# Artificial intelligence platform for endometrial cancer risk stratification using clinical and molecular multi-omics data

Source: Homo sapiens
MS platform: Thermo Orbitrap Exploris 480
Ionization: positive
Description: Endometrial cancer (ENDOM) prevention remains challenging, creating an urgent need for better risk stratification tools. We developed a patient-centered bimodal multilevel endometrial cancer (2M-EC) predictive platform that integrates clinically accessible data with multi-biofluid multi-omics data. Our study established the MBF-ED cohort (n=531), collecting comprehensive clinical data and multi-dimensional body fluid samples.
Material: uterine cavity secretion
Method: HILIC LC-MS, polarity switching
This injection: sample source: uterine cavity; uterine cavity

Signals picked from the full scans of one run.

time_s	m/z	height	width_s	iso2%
376	118.061	5.9e5	5	-
378	160.133	1.1e6	13	-
378	388.023	6.2e5	5	-
378	387.028	5.6e5	8	-
379	274.093	4.4e6	6	-
379	348.069	4.4e6	7	11
379	310.113	1.2e6	5	-
379	272.978	9.1e5	9	-
379	379.074	7.2e5	8	-
379	216.907	1.2e6	5	-
379	522.279	9.5e5	7	-
379	256.082	5.0e5	4	-
379	298.176	4.6e5	9	-
379	310.933	4.5e5	9	-
380	323.218	4.4e6	8	-
380	621.397	4.3e6	3	-
380	386.025	4.2e6	6	-
380	577.371	3.4e6	3	-
380	665.424	3.4e6	3	-
380	533.345	3.4e6	3	-
380	709.449	2.8e6	3	-
380	753.475	2.5e6	3	-
380	292.103	2.4e6	5	-
380	797.502	2.2e6	4	-
380	489.319	2.1e6	3	-
380	644.494	8.0e5	7	-
380	512.416	5.1e5	5	-
380	416.089	4.2e5	5	-
380	318.059	4.1e5	7	-
381	140.995	4.7e6	11	-
381	85.029	3.4e6	17	-
381	361.173	1.4e6	8	-
381	355.012	9.3e5	9	-
381	392.968	7.8e5	7	-
381	378.133	7.7e5	5	-
381	163.110	2.0e6	14	-
381	365.228	9.3e5	4	-
381	636.085	4.7e5	4	-
382	317.056	2.6e6	9	-
382	162.121	2.7e6	11	-
382	76.039	4.3e5	8	-
383	577.371	3.3e6	3	-
383	621.397	2.8e6	3	-
383	709.450	2.7e6	3	-
383	665.424	2.5e6	3	-
383	753.476	2.1e6	3	-
383	145.049	1.6e6	9	-
383	797.502	1.5e6	3	-
383	445.293	1.3e6	3	-
383	162.098	1.0e6	15	-
383	401.266	5.2e5	5	-
384	203.139	2.1e6	9	-
384	162.123	2.8e6	9	-
385	129.066	1.4e6	21	-
386	144.102	1.1e6	8	-
386	156.042	1.1e6	13	-
386	146.093	8.1e5	9	-
386	232.902	9.6e5	5	-
387	541.116	3.3e6	12	13
387	288.868	6.2e5	4	-
388	117.066	3.1e6	7	-
388	194.139	1.2e6	17	-
388	333.086	8.3e5	5	-
388	318.191	6.7e5	5	-
388	520.187	6.1e5	11	-
388	1039.300	4.1e5	5	-
388	1039.050	3.9e5	3	-
388	725.402	4.2e5	3	-
389	94.930	3.6e6	11	-
389	170.033	2.9e6	10	-
389	283.063	9.1e5	13	-
389	262.129	6.2e5	6	-
389	558.075	4.0e5	4	-
390	260.944	2.4e6	7	25
390	172.133	1.0e6	8	-
390	444.969	6.3e5	7	-
390	184.090	4.1e5	16	-
390	230.187	4.2e6	17	-
390	621.397	1.6e6	3	-
390	577.371	1.6e6	3	-
390	533.345	1.3e6	3	-
390	665.423	1.3e6	4	-
390	709.449	1.3e6	3	-
390	489.319	9.8e5	4	-
390	753.476	9.7e5	3	-
390	688.521	8.2e5	5	-
390	644.494	7.6e5	7	-
390	797.501	7.2e5	7	-
390	600.468	6.9e5	5	-
390	732.547	5.7e5	7	-
390	556.442	5.7e5	5	-
390	512.416	5.4e5	7	-
390	776.572	5.1e5	7	-
390	133.074	4.1e5	13	-
390	468.389	4.1e5	5	-
391	251.967	1.4e6	5	-
391	198.070	8.6e5	16	-
391	216.171	7.1e5	15	-
392	90.055	2.8e6	15	-
392	101.071	1.5e6	5	-
